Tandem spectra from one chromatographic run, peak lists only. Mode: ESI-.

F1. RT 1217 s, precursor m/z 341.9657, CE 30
mz = [112.9857,68.9958,59.0138,311.0273,129.1558,214.8395,86.9601];
rel_int = [100,25,12,12,11,11,10];

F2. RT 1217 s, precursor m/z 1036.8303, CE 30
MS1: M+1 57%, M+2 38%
mz = [279.2328,281.2479,1036.8391,295.2658,311.2972,295.2284];
rel_int = [100,62,50,42,29,10];

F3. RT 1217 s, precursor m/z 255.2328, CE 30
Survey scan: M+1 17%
mz = [255.2328,173.0446];
rel_int = [100,1];

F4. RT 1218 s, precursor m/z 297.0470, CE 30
mz = [297.0479,121.0298];
rel_int = [100,66];

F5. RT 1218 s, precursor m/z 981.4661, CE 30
mz = [281.2487,267.2330,282.2532,268.2369,740.7697,237.8395,571.0533,261.1378];
rel_int = [100,48,18,8,4,4,4,4];

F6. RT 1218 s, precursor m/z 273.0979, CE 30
mz = [59.0138,213.0777,87.0088,273.1005,242.2892];
rel_int = [100,97,87,77,33];

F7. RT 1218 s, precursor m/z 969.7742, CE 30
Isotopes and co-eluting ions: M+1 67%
mz = [267.2337,194.8239,370.9886,387.1931];
rel_int = [100,79,77,72];

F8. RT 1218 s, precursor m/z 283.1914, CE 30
mz = [283.2641,283.3466,283.1985];
rel_int = [100,1,1];

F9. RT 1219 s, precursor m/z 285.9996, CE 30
mz = [59.0138,201.9818,146.1167,171.1035,67.0311];
rel_int = [100,12,11,11,9];

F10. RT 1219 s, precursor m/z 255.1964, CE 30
mz = [255.2328,255.1995];
rel_int = [100,5];

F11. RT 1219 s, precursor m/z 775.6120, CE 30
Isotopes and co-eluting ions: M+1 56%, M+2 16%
mz = [715.5920,716.5997,234.7337,332.8798,121.0857];
rel_int = [100,17,6,6,5];

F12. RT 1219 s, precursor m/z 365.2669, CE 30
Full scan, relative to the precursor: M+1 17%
mz = [283.2640,365.2685,59.0138,283.3012,60.0645];
rel_int = [100,15,13,11,9];

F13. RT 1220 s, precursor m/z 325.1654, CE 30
mz = [325.1625,128.8638,318.0342];
rel_int = [100,42,41];

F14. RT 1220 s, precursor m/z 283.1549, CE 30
mz = [283.2642,283.3464,283.1981];
rel_int = [100,1,1];

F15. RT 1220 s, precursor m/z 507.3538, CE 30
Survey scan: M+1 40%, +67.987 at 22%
mz = [59.0139,75.6457,190.8412,159.3321,123.6531,108.5532,75.6681];
rel_int = [100,24,24,24,23,22,22];

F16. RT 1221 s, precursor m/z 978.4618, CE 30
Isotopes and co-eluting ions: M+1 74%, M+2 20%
mz = [775.1618,884.4232,325.4873,130.5374];
rel_int = [100,98,92,86];

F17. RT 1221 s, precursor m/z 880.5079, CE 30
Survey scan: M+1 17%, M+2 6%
mz = [267.2345,255.2342,102.3454,151.4345,180.7403,150.2571];
rel_int = [100,75,38,35,34,34];

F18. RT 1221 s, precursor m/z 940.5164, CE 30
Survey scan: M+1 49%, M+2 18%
mz = [121.0294,202.2542,746.2797,275.0096];
rel_int = [100,48,48,43];

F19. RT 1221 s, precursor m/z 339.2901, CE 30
mz = [339.2871,101.0456,256.0101,65.9796,84.9380];
rel_int = [100,17,13,13,12];

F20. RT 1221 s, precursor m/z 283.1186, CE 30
mz = [283.2641,282.2510,283.1986];
rel_int = [100,1,1];

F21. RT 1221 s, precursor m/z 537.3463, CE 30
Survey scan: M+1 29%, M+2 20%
mz = [59.0139,477.3285,62.9279,106.1185];
rel_int = [100,42,24,23];

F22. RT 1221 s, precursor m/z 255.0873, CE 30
mz = [173.0452];
rel_int = [100];

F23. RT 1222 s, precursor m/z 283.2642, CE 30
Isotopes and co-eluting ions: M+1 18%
mz = [283.2641,283.1975,283.3461,283.3294,283.1899];
rel_int = [100,1,1,1,1];

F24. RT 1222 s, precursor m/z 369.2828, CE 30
mz = [369.2838,99.0089,59.0139,86.9588,259.7450,82.0953];
rel_int = [100,21,19,14,11,10];

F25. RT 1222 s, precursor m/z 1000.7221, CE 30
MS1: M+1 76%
mz = [255.1497,189.2270,339.6078,184.6590];
rel_int = [100,87,86,85];

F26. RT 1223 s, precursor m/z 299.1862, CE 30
mz = [217.0034,59.0139,290.2197,123.1102];
rel_int = [100,99,25,23];

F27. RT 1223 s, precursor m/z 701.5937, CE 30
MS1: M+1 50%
mz = [641.5731,112.5735,145.4900,621.0059,200.1878,87.3899];
rel_int = [100,28,26,26,23,21];

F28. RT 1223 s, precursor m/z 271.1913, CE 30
mz = [271.1924,59.0138,211.9212,183.1020];
rel_int = [100,61,58,50];

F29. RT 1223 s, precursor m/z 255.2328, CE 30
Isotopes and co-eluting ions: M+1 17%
mz = [255.2329,255.1993,255.1617,255.2876,255.3029];
rel_int = [100,5,1,1,1];

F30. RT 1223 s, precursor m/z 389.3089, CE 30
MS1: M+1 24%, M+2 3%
mz = [59.0138];
rel_int = [100];

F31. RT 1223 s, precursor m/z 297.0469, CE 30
mz = [297.0482,121.0296,212.0943,290.0677,155.0335];
rel_int = [100,63,54,37,32];

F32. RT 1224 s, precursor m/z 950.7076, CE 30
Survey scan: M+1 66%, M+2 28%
mz = [142.6547,188.6848,195.1009,645.9259,132.1348,197.4021,144.3857,124.5781];
rel_int = [100,100,90,90,87,86,83,83];

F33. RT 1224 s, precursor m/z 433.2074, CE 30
mz = [244.9756,59.0139,114.9544,425.3594,262.7661,102.8930];
rel_int = [100,30,13,13,12,11];

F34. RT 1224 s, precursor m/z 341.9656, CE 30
mz = [112.9855,192.2309,309.7141,212.9957,276.1868];
rel_int = [100,11,9,9,9];

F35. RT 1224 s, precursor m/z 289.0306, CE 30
mz = [59.0138,228.9749,204.9749,60.0172,229.9825,121.0299];
rel_int = [100,13,10,8,4,3];

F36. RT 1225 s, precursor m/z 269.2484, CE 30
mz = [269.2493,236.8697];
rel_int = [100,9];

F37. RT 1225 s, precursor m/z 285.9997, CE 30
mz = [59.0139,225.9790];
rel_int = [100,14];

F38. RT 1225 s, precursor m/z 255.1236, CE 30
mz = [255.2327,255.1990,255.1623];
rel_int = [100,5,1];

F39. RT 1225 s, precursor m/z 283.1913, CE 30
mz = [283.2642,283.3466];
rel_int = [100,1];

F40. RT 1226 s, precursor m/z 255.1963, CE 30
mz = [255.1992,173.0449];
rel_int = [100,12];

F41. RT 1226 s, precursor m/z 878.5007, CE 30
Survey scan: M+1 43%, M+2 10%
mz = [101.0300,178.5905,193.9227,139.3878,483.3579,159.7211];
rel_int = [100,99,96,94,91,89];

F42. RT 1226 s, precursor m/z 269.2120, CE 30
mz = [269.2127,237.8739];
rel_int = [100,16];

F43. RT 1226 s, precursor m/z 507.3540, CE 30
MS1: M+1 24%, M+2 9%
mz = [59.0138,405.2885,123.0923];
rel_int = [100,28,26];

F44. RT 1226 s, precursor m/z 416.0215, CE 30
mz = [59.0138,381.9969,91.1932,220.3931,94.6542,163.6703];
rel_int = [100,21,20,20,18,18];

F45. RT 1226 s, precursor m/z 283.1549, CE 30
mz = [283.2641];
rel_int = [100];

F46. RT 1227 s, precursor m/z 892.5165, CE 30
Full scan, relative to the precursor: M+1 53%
mz = [156.1971,223.8746,111.5127,797.3847];
rel_int = [100,87,79,78];

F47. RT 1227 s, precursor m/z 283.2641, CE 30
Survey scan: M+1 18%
mz = [283.2642,283.1975,283.3466,283.1901,283.3291];
rel_int = [100,1,1,1,1];

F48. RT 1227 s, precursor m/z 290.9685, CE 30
mz = [61.9883,59.0140,121.0293,145.9752];
rel_int = [100,15,7,6];

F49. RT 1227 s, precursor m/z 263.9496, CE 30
mz = [203.9226,62.1152,75.6655,56.4267,260.7173];
rel_int = [100,87,82,77,73];

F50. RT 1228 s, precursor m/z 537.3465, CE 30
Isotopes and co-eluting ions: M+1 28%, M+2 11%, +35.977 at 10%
mz = [59.0139,477.3275,253.2053,430.2259];
rel_int = [100,85,34,32];

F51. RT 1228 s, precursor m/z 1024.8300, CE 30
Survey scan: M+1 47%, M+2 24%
mz = [267.2324,295.2649,281.2506,283.2644,558.8201,559.2527,394.1515,444.3638,364.2535,307.6844,282.2571,296.2671];
rel_int = [100,76,52,30,23,21,21,20,20,20,20,19];

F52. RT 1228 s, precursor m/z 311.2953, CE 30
mz = [311.2990,223.2079,83.0246,59.0140,74.0299,120.0137,87.0088];
rel_int = [100,62,23,22,20,20,19];

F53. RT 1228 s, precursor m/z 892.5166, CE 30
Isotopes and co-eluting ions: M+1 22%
mz = [684.8133,96.3570,882.5590,149.5102];
rel_int = [100,92,83,81];

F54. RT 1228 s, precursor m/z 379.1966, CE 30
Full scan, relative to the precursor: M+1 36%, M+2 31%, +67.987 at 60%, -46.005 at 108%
mz = [59.0139,59.9305,356.3263,262.1633];
rel_int = [100,82,82,82];

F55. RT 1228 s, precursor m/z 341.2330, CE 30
mz = [112.9854,59.0139,341.2327,68.9958];
rel_int = [100,26,24,13];

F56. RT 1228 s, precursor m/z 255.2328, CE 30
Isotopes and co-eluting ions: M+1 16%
mz = [255.2327,173.0456];
rel_int = [100,1];

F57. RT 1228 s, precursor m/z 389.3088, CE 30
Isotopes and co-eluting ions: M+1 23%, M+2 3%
mz = [59.0138];
rel_int = [100];

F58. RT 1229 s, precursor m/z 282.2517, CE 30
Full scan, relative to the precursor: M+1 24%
mz = [282.2519,84.1530];
rel_int = [100,7];

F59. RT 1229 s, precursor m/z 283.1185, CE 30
mz = [283.2642,282.2530,283.1984];
rel_int = [100,1,1];

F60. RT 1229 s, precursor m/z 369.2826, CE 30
mz = [369.2833,59.0139,99.0086,111.9214];
rel_int = [100,31,17,15];

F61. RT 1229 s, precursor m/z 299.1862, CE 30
mz = [217.0034,59.0139,73.1047,138.0612];
rel_int = [100,60,33,24];

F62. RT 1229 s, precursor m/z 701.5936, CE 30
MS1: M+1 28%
mz = [641.5756,568.1028,291.7575,272.2541];
rel_int = [100,25,22,22];

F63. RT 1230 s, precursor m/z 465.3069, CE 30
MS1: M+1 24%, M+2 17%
mz = [59.0138,405.2856,121.0298,174.4366,59.5948,261.4131,264.3513,79.4908];
rel_int = [100,42,12,10,8,8,8,7];

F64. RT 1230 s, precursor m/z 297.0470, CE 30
mz = [297.0468,121.0295,59.0138,253.2560,124.0904];
rel_int = [100,51,48,34,32];

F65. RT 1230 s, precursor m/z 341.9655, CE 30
mz = [112.9854,68.9957,59.0138,68.0173];
rel_int = [100,24,18,15];

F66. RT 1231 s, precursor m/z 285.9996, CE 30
mz = [59.0138,175.0331,225.9803,52.0449];
rel_int = [100,9,9,9];

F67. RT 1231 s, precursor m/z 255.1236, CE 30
mz = [255.2327,255.1997,255.1623];
rel_int = [100,5,1];

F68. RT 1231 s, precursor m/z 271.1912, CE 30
mz = [271.1935,170.8018,192.8097,226.0170,62.9831,87.0088,89.0237];
rel_int = [100,61,57,54,54,53,52];

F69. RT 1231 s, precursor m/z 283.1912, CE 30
mz = [283.2641,283.1983,283.3467];
rel_int = [100,1,1];

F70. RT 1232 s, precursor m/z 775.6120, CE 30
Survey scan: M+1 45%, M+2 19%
mz = [715.5911,716.5945,127.6292,119.6800,161.4005,152.9409,112.6897];
rel_int = [100,18,8,8,8,8,7];

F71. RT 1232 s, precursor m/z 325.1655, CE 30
mz = [325.1691,225.1503,290.3087];
rel_int = [100,41,33];

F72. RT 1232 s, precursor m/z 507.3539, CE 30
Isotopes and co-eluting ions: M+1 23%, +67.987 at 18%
mz = [59.0139,218.3287,67.2579,105.1797,131.8375,341.5017,68.5838,59.1046];
rel_int = [100,30,30,27,26,26,26,25];

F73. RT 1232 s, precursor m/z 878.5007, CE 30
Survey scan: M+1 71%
mz = [99.4603,191.9209];
rel_int = [100,94];

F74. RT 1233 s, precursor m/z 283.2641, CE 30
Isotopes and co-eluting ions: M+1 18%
mz = [283.2641,283.1979,283.3464,283.3295];
rel_int = [100,1,1,1];

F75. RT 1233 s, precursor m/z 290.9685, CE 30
mz = [61.9883,59.0139,81.2117,63.1061,220.9120,242.5705];
rel_int = [100,30,8,7,7,7];

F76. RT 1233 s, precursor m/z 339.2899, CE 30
mz = [339.2878,128.6218,94.3565,173.2862,99.8408];
rel_int = [100,16,15,15,13];

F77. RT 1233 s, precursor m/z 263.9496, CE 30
mz = [80.7863,223.2903,51.8775,135.8353];
rel_int = [100,92,92,87];

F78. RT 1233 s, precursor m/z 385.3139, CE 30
mz = [369.2863,59.0139,64.1999,57.2601,250.0154,62.4901,91.3608,95.1380];
rel_int = [100,43,37,34,30,29,27,26];

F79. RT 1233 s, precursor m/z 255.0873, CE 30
mz = [173.0453];
rel_int = [100];

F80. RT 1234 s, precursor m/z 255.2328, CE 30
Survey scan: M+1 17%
mz = [255.2328,173.0457];
rel_int = [100,1];

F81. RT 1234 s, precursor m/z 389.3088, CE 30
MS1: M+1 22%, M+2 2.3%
mz = [59.0138];
rel_int = [100];

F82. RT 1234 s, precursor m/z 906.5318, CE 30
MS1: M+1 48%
mz = [241.2174,815.1978,190.2003,603.3625];
rel_int = [100,86,79,77];

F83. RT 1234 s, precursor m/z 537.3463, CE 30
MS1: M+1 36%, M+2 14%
mz = [59.0139,477.3328,394.6606,411.3623];
rel_int = [100,51,24,24];

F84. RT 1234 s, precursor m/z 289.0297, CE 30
mz = [59.0138,228.9750,204.9752,60.0171,186.9633,229.9789];
rel_int = [100,11,10,8,4,3];

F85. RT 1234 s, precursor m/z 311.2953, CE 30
mz = [311.2971,223.2071,83.0251,267.1963,98.0250,131.0953,200.9654];
rel_int = [100,61,37,30,28,21,20];

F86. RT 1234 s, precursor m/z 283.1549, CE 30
mz = [201.0254];
rel_int = [100];

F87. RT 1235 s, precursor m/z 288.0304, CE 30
mz = [59.0139,227.9731,203.9731,228.9807];
rel_int = [100,16,15,4];

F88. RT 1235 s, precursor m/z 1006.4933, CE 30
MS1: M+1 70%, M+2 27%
mz = [158.9755,192.1744,879.7006,236.0945];
rel_int = [100,10,10,9];

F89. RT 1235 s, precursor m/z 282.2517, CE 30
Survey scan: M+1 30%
mz = [282.2521,58.4276,99.0274,134.1429,93.7911];
rel_int = [100,8,7,7,6];

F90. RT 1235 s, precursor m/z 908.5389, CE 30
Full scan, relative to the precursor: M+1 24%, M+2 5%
mz = [281.2499,344.4355,228.2763,107.2777,142.4745];
rel_int = [100,92,87,77,77];

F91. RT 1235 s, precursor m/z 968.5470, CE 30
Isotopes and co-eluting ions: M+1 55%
mz = [121.0294];
rel_int = [100];

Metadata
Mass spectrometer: Thermo Orbitrap ID-X Tribrid
Preparation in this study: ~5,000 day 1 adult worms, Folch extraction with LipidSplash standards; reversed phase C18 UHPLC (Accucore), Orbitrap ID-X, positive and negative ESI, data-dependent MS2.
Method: negative mode lipidomics, C18
Run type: pooled QC
Run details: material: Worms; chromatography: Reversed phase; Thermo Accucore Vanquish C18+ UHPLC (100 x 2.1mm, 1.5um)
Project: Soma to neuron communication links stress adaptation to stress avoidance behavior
